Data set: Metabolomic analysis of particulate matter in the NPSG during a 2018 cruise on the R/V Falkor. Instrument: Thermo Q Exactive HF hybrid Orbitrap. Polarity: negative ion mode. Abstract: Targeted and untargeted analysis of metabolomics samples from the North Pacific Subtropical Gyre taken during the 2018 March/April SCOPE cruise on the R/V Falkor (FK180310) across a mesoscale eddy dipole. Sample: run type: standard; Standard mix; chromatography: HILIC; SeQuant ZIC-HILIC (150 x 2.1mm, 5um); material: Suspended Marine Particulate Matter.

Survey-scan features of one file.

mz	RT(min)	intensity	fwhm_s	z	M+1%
145.097	16.84	1.5e5	17	-	-
157.997	16.84	9.4e4	14	-	-
61.027	16.86	2.9e5	20	-	-
249.970	16.86	1.1e5	21	-	-
97.040	16.87	2.6e5	15	-	-
227.327	16.87	1.8e5	21	-	-
156.942	16.87	1.3e5	31	-	-
100.039	16.87	1.1e5	12	-	-
80.916	16.90	1.3e5	12	-	-
116.024	16.92	1.1e5	5	-	-
60.957	16.93	2.8e5	109	-	-
125.899	16.93	8.0e4	15	-	-
150.066	16.95	3.3e5	9	-	-
60.974	16.95	1.6e5	14	-	-
152.046	16.95	1.5e5	8	-	-
134.071	16.95	1.4e5	8	-	-
123.019	16.95	1.2e5	7	-	-
210.078	16.95	1.2e5	7	-	-
166.061	16.95	1.1e5	6	-	-
216.089	16.95	1.1e5	8	-	-
129.091	16.95	8.9e4	11	-	-
185.082	16.95	8.4e4	11	-	-
158.007	16.96	9.8e4	11	-	-
134.984	16.96	9.1e4	20	-	-
61.017	17.03	5.0e5	6	-	-
60.967	17.03	4.9e5	7	-	-
107.933	17.03	8.9e4	7	-	-
61.009	17.04	1.7e5	21	-	-
114.019	17.04	1.6e5	41	-	-
121.028	17.04	1.4e5	32	-	-
107.037	17.04	1.2e5	10	-	-
161.082	17.04	1.0e5	61	-	-
96.969	17.06	1.2e5	20	-	-
101.034	17.06	8.4e4	7	-	-
183.067	17.06	6.4e4	5	-	-
166.061	17.07	7.9e4	5	-	-
560.876	17.09	1.1e5	11	-	-
213.089	17.09	7.3e4	7	-	-
114.935	17.10	3.5e5	97	-	-
94.963	17.10	1.2e5	24	-	-
116.024	17.12	1.3e5	28	-	-
138.019	17.13	7.5e4	6	-	-
198.955	17.15	1.0e5	12	-	-
137.940	17.16	1.9e5	124	-	-
129.091	17.16	8.3e4	10	-	-
60.974	17.18	1.6e5	26	-	-
61.009	17.18	1.5e5	44	-	-
134.986	17.18	9.5e4	9	-	-
61.002	17.19	4.6e5	4	-	-
61.027	17.19	2.7e5	19	-	-
96.008	17.19	1.6e5	32	-	-
87.019	17.19	1.0e5	15	-	-
95.024	17.22	5.1e5	9	-	-
107.024	17.22	5.0e5	11	-	-
150.066	17.22	4.6e5	20	-	-
110.035	17.22	4.4e5	10	-	-
107.043	17.22	3.9e5	14	-	-
108.019	17.22	3.8e5	10	-	-
111.055	17.22	3.4e5	11	-	-
125.035	17.22	3.0e5	8	-	-
75.008	17.22	3.0e5	26	-	-
140.046	17.22	2.2e5	11	-	-
113.035	17.22	2.0e5	12	-	-
111.019	17.22	2.0e5	14	-	-
152.046	17.22	1.9e5	19	-	-
134.071	17.22	1.7e5	31	-	-
166.061	17.22	1.6e5	21	-	-
108.056	17.22	1.6e5	7	-	-
146.035	17.22	1.6e5	16	-	-
216.089	17.22	1.6e5	20	-	-
96.056	17.22	1.3e5	31	-	-
110.024	17.22	1.3e5	7	-	-
100.039	17.22	1.3e5	17	-	-
150.030	17.22	1.2e5	31	-	-
85.028	17.22	1.1e5	13	-	-
165.077	17.22	1.1e5	6	-	-
184.062	17.22	1.0e5	10	-	-
139.050	17.24	1.2e5	11	-	-
202.073	17.25	1.6e5	40	-	-
208.949	17.25	1.2e5	78	-	-
80.916	17.25	1.2e5	14	-	-
120.019	17.25	8.9e4	8	-	-
173.083	17.27	1.3e5	18	-	-
84.008	17.27	1.1e5	18	-	-
69.008	17.28	1.7e5	11	-	-
172.062	17.28	1.7e5	17	-	-
140.965	17.30	3.7e5	47	-	-
90.009	17.30	2.6e5	12	-	-
93.008	17.30	2.4e5	5	-	-
161.046	17.30	1.6e5	35	-	-
89.013	17.30	1.4e5	12	-	-
191.057	17.30	9.7e4	6	-	-
187.062	17.33	2.2e5	26	-	-
164.046	17.33	1.8e5	23	-	-
198.078	17.33	1.8e5	14	-	-
135.030	17.33	8.2e4	9	-	-
177.077	17.36	1.8e5	36	-	-
61.004	17.37	1.8e5	17	-	-
256.947	17.37	1.3e5	21	-	-
107.933	17.37	1.1e5	14	-	-
185.082	17.37	7.0e4	9	-	-
159.067	17.40	3.6e5	5	-	-
60.977	17.43	1.1e5	20	-	-
61.036	17.46	2.3e5	86	-	-
93.008	17.48	1.5e5	9	-	-
146.035	17.48	1.3e5	10	-	-
104.024	17.48	1.0e5	10	-	-
137.940	17.49	1.6e5	64	-	-
95.979	17.49	1.4e5	83	-	-
61.010	17.51	1.3e5	5	-	-
60.974	17.54	1.6e5	21	-	-
131.082	17.54	1.2e5	26	-	-
125.899	17.55	1.4e5	16	-	-
76.997	17.55	1.3e5	5	-	-
100.039	17.55	1.2e5	21	-	-
94.029	17.55	8.6e4	15	-	-
173.104	17.57	4.2e5	23	-	-
311.897	17.57	1.3e5	21	-	-
136.978	17.58	1.4e5	174	-	-
134.984	17.58	8.9e4	21	-	-
198.956	17.60	8.1e4	5	-	-
61.017	17.62	4.1e5	15	-	-
158.963	17.63	1.1e5	7	-	-
119.024	17.65	1.9e5	32	-	-
172.062	17.65	1.8e5	6	-	-
135.055	17.65	1.1e5	9	-	-
85.028	17.65	9.4e4	6	-	-
60.870	17.69	5.1e5	15	-	-
84.008	17.69	1.3e5	5	-	-
94.963	17.69	1.1e5	6	-	-
173.977	17.69	7.4e4	8	-	-
144.056	17.71	1.9e5	13	-	-
146.071	17.71	1.8e5	7	-	-
164.046	17.71	1.7e5	6	-	-
113.034	17.71	1.7e5	6	-	-
140.046	17.71	1.6e5	6	-	-
207.953	17.71	1.3e5	26	-	-
152.046	17.71	1.3e5	22	-	-
205.072	17.71	1.2e5	24	-	-
107.933	17.71	8.0e4	5	-	-
60.979	17.72	1.9e5	35	-	-
96.056	17.72	1.2e5	11	-	-
135.970	17.75	8.8e4	24	-	-
115.039	17.77	1.2e5	55	-	-
121.028	17.78	1.5e5	20	-	-
61.010	17.80	1.4e5	33	-	-
80.916	17.80	1.1e5	17	-	-
150.030	17.81	1.5e5	15	-	-
133.059	17.81	1.2e5	14	-	-
60.978	17.81	1.2e5	11	-	-
158.007	17.81	1.0e5	11	-	-
129.091	17.81	8.4e4	11	-	-
61.017	17.83	4.7e5	5	-	-
159.067	17.83	3.4e5	21	-	-
202.073	17.83	1.5e5	9	-	-
310.898	17.83	9.8e4	11	-	-
120.019	17.83	8.0e4	5	-	-
171.067	17.84	3.7e5	30	-	-
216.089	17.84	1.3e5	5	-	-
116.024	17.84	1.2e5	31	-	-
108.056	17.84	1.2e5	5	-	-
76.997	17.84	1.0e5	6	-	-
127.050	17.84	8.4e4	7	-	-
101.023	17.86	1.2e5	10	-	-
227.325	17.87	1.6e5	12	-	-
156.942	17.89	1.2e5	67	-	-
199.170	17.90	1.5e5	71	-	-
60.974	17.90	1.4e5	11	-	-
227.330	17.92	1.6e5	18	-	-
96.969	17.92	1.0e5	4	-	-
140.965	17.93	4.1e5	41	-	-
94.963	17.93	9.9e4	28	-	-
256.947	17.93	9.5e4	15	-	-
164.046	17.98	1.7e5	6	-	-
69.008	17.98	1.7e5	5	-	-
113.035	17.98	1.5e5	6	-	-
100.039	17.98	1.4e5	7	-	-
98.035	17.98	1.1e5	7	-	-
87.019	17.98	1.1e5	8	-	-
157.051	17.99	3.7e5	7	-	-
66.009	17.99	3.4e5	12	-	-
138.066	17.99	2.9e5	11	-	-
138.030	17.99	1.7e5	15	-	-
166.061	17.99	1.6e5	10	-	-
67.029	17.99	1.5e5	5	-	-
140.046	17.99	1.1e5	5	-	-
84.008	17.99	1.1e5	4	-	-
133.059	17.99	9.1e4	5	-	-
127.039	17.99	8.5e4	5	-	-
85.028	18.01	1.3e5	20	-	-
142.040	18.01	9.0e4	8	-	-
61.010	18.04	1.4e5	8	-	-
191.093	18.04	1.0e5	6	-	-
185.082	18.07	1.2e5	11	-	-
129.091	18.07	1.2e5	10	-	-
191.057	18.07	1.2e5	14	-	-
120.019	18.07	1.1e5	8	-	-
184.062	18.07	1.0e5	11	-	-
249.970	18.08	1.0e5	15	-	-
133.051	18.11	3.8e5	23	-	-
